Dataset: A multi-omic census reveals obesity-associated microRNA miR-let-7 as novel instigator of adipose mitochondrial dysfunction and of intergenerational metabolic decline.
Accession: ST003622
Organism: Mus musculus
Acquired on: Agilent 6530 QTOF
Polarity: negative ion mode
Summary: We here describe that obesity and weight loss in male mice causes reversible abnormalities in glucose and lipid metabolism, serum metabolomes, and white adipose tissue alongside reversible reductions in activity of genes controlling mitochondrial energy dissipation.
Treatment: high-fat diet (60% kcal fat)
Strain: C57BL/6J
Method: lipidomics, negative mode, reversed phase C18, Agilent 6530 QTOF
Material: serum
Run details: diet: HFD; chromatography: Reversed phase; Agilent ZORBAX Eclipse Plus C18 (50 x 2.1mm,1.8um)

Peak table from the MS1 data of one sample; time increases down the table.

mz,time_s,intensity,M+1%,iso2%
538.028,795,1.1e3,-,-
289.019,796,1.3e3,-,-
203.103,796,1.2e3,-,-
374.996,796,1.1e3,-,-
241.098,796,1.4e3,-,-
365.028,797,2.4e3,-,-
421.154,797,1.1e3,-,-
449.023,797,1.6e3,-,-
375.001,798,1.1e3,-,-
446.982,798,2.7e3,-,-
775.005,798,1.6e3,-,-
827.020,798,1.2e3,-,-
527.991,798,1.1e3,-,-
523.333,798,1.1e3,-,-
977.016,799,1.3e3,-,-
793.016,799,1.2e3,-,-
486.995,799,1.2e3,-,-
327.114,799,1.2e3,-,-
547.017,799,1.1e3,-,-
464.138,799,1.6e3,-,-
651.002,799,1.5e3,-,-
370.011,799,1.3e3,-,-
775.012,800,1.6e3,-,-
1021.002,800,1.2e3,-,-
270.095,800,1.1e3,-,-
528.986,800,2.4e3,-,-
633.305,800,1.1e3,-,-
695.011,801,1.8e3,-,-
353.211,801,1.5e3,-,-
239.003,801,1.5e3,-,-
337.235,801,1.3e3,-,-
449.026,801,1.4e3,-,-
221.006,801,1.3e3,-,-
463.186,801,1.1e3,-,-
325.186,802,1.8e3,-,-
212.103,802,1.4e3,-,-
195.085,803,1.1e3,-,-
415.308,803,1.1e3,-,-
695.018,803,1.6e3,-,-
289.018,803,1.4e3,-,-
102.936,804,1.3e3,-,-
303.004,804,1.3e3,-,-
1080.989,804,1.1e3,-,-
421.165,804,1.1e3,-,-
1079.007,804,1.1e3,-,-
365.030,804,2.7e3,-,-
382.135,804,1.6e3,-,-
449.021,804,1.5e3,-,-
374.994,804,1.1e3,-,-
225.025,805,2.5e3,-,-
529.008,805,2.3e3,-,-
745.032,805,1.6e3,-,-
363.138,805,1.2e3,-,-
286.188,805,1.2e3,-,-
327.114,805,1.1e3,-,-
241.099,805,1.5e3,-,-
389.293,805,1.5e3,-,-
299.149,805,1.4e3,-,-
560.994,805,1.2e3,-,-
410.316,806,1.3e3,-,-
212.098,806,1.3e3,-,-
827.028,806,1.2e3,-,-
447.033,806,3.1e3,-,-
446.982,806,2.6e3,-,-
311.171,806,1.7e3,-,-
613.023,806,1.4e3,-,-
814.995,806,1.3e3,-,-
469.207,807,3.1e3,-,-
139.009,807,1.5e3,-,-
309.179,807,1.2e3,-,-
594.977,807,1.2e3,-,-
939.005,807,1.2e3,-,-
489.298,808,1.4e3,-,-
487.309,808,1.7e3,-,-
217.121,808,1.6e3,-,-
531.015,808,1.4e3,-,-
170.010,808,1.1e3,-,-
400.152,809,1.2e3,-,-
261.137,809,1.2e3,-,-
367.032,809,1.1e3,-,-
938.997,810,1.1e3,-,-
447.032,810,3.3e3,-,-
265.150,810,2.1e3,-,-
523.000,810,2.0e3,59,-
146.973,810,1.4e3,-,-
169.064,810,1.4e3,-,-
465.020,810,1.3e3,-,-
776.615,810,1.3e3,-,-
1201.021,810,1.1e3,-,-
225.029,811,2.0e3,-,-
613.015,811,1.7e3,-,-
498.024,811,1.2e3,-,-
538.025,811,1.1e3,-,-
1289.040,811,1.1e3,-,-
113.074,811,3.2e3,-,-
233.033,811,1.5e3,-,-
422.997,812,1.3e3,-,-
195.087,812,1.1e3,-,-
151.002,813,1.2e3,-,-
101.020,813,1.9e3,-,-
202.033,813,1.3e3,-,-
827.026,813,1.2e3,-,-
446.982,814,3.2e3,-,-
101.001,814,2.4e3,-,-
308.001,814,2.3e3,-,-
1059.009,814,1.1e3,-,-
814.999,814,1.6e3,-,-
142.119,814,1.4e3,-,-
814.995,815,1.4e3,-,-
198.044,815,1.4e3,-,-
227.203,815,1.3e3,-,-
423.122,815,1.3e3,-,-
338.941,815,1.1e3,-,-
848.986,815,1.9e3,-,-
410.316,815,1.5e3,-,-
373.204,815,1.4e3,-,-
309.179,815,1.3e3,-,-
527.994,816,1.3e3,-,-
384.177,816,1.3e3,-,-
487.305,816,1.7e3,-,-
270.093,816,1.4e3,-,-
793.017,816,1.2e3,-,-
958.984,816,1.2e3,-,-
253.035,817,2.1e3,-,-
423.118,817,1.1e3,-,-
611.005,818,2.9e3,-,-
528.986,818,2.7e3,-,-
538.034,818,1.2e3,-,-
650.014,818,1.1e3,-,-
239.005,818,1.4e3,-,-
486.992,818,1.4e3,-,-
359.185,818,1.2e3,-,-
233.157,818,1.1e3,-,-
311.165,819,1.7e3,-,-
568.998,819,1.3e3,-,-
367.034,819,1.2e3,-,-
538.028,819,1.1e3,-,-
181.070,819,1.1e3,-,-
531.019,819,1.8e3,-,-
650.995,819,1.5e3,-,-
711.023,819,1.4e3,-,-
99.009,819,1.2e3,-,-
1044.046,819,1.2e3,-,-
859.015,819,1.2e3,-,-
1079.009,819,1.1e3,-,-
1062.009,819,1.1e3,-,-
695.014,820,1.8e3,-,-
289.022,820,1.7e3,-,-
465.019,820,1.2e3,-,-
827.030,820,1.1e3,-,-
611.010,821,2.3e3,-,-
270.095,821,1.2e3,-,-
113.074,821,3.4e3,-,-
225.027,821,2.3e3,-,-
100.999,822,2.1e3,-,-
282.254,822,1.5e3,-,-
774.004,822,1.2e3,-,-
303.006,822,1.2e3,-,-
138.024,822,1.1e3,-,-
446.982,822,3.1e3,-,-
711.028,822,1.3e3,-,-
423.124,822,1.3e3,-,-
792.860,822,1.2e3,-,-
447.020,823,3.2e3,-,-
551.216,823,3.0e3,-,-
341.115,823,1.5e3,-,-
169.068,823,1.1e3,-,-
367.030,823,1.1e3,-,-
933.000,823,1.1e3,-,-
1080.988,823,1.7e3,-,-
382.137,823,1.6e3,-,-
209.008,823,1.6e3,-,-
197.966,823,1.3e3,-,-
695.008,824,1.8e3,-,-
609.996,824,1.5e3,-,-
793.024,824,1.2e3,-,-
384.176,824,1.2e3,-,-
363.990,824,1.1e3,-,-
1079.000,824,1.1e3,-,-
155.033,824,1.6e3,-,-
169.064,824,1.5e3,-,-
1094.985,824,1.2e3,-,-
529.008,825,2.6e3,-,-
200.975,825,1.3e3,-,-
1177.780,825,1.1e3,-,-
777.013,825,1.7e3,-,-
203.104,825,1.3e3,-,-
676.985,825,1.1e3,-,-
958.976,825,1.1e3,-,-
800.021,826,1.5e3,-,-
374.999,826,1.1e3,-,-
226.982,826,1.1e3,-,-
341.111,826,1.6e3,-,-
202.035,827,1.4e3,-,-
605.002,827,2.2e3,-,-
1038.023,827,1.2e3,-,-
991.009,828,1.1e3,-,-
311.170,828,1.7e3,-,-
404.993,828,1.1e3,-,-
531.014,829,1.5e3,-,-
